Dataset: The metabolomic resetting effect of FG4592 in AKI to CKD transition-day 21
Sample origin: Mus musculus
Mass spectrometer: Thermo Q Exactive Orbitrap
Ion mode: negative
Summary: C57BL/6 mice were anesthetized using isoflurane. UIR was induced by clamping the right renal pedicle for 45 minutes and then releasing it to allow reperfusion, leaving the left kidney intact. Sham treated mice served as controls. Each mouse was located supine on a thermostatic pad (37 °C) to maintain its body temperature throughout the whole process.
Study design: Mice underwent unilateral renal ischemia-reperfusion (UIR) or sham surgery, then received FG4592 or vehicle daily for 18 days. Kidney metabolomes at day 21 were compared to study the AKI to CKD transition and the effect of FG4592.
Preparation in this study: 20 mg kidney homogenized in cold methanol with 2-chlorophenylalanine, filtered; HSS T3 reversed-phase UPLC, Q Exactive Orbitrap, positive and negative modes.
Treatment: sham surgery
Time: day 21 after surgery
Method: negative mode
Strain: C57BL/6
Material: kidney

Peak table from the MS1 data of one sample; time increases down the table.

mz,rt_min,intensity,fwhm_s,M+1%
150.041,4.14,3.8e4,5,-
117.018,4.15,2.4e5,3,6
131.070,4.15,9.7e4,43,-
137.023,4.15,2.5e5,6,-
129.018,4.15,1.6e5,5,-
125.034,4.16,1.9e5,7,-
218.008,4.18,3.3e4,14,-
116.070,4.19,4.0e5,9,-
147.029,4.19,1.2e5,50,-
104.034,4.19,1.5e5,5,-
146.960,4.20,1.3e5,14,-
292.141,4.20,5.3e4,7,-
233.972,4.21,7.6e4,14,-
134.894,4.22,5.8e5,3,-
116.070,4.26,4.0e5,4,-
151.025,4.27,2.2e5,11,-
145.049,4.27,1.5e5,10,9
137.023,4.29,2.2e5,6,-
145.097,4.29,1.5e5,5,-
162.041,4.29,4.5e4,6,-
134.893,4.29,6.0e5,3,-
159.978,4.31,3.9e5,19,-
125.034,4.31,1.7e5,8,-
116.070,4.32,3.7e5,4,-
82.953,4.32,1.8e5,12,-
145.097,4.32,1.5e5,2,-
130.086,4.33,9.1e5,1,-
360.072,4.33,4.6e4,30,-
143.914,4.34,2.8e5,21,-
130.050,4.34,1.8e5,4,-
116.927,4.34,8.9e5,8,-
137.023,4.34,2.4e5,4,-
146.960,4.34,1.4e5,19,-
134.893,4.35,7.2e5,5,-
116.070,4.35,3.9e5,12,-
112.984,4.36,3.8e5,4,-
155.027,4.37,3.3e4,6,-
104.042,4.38,9.4e4,15,-
137.034,4.39,1.4e5,20,-
242.097,4.39,4.2e4,6,-
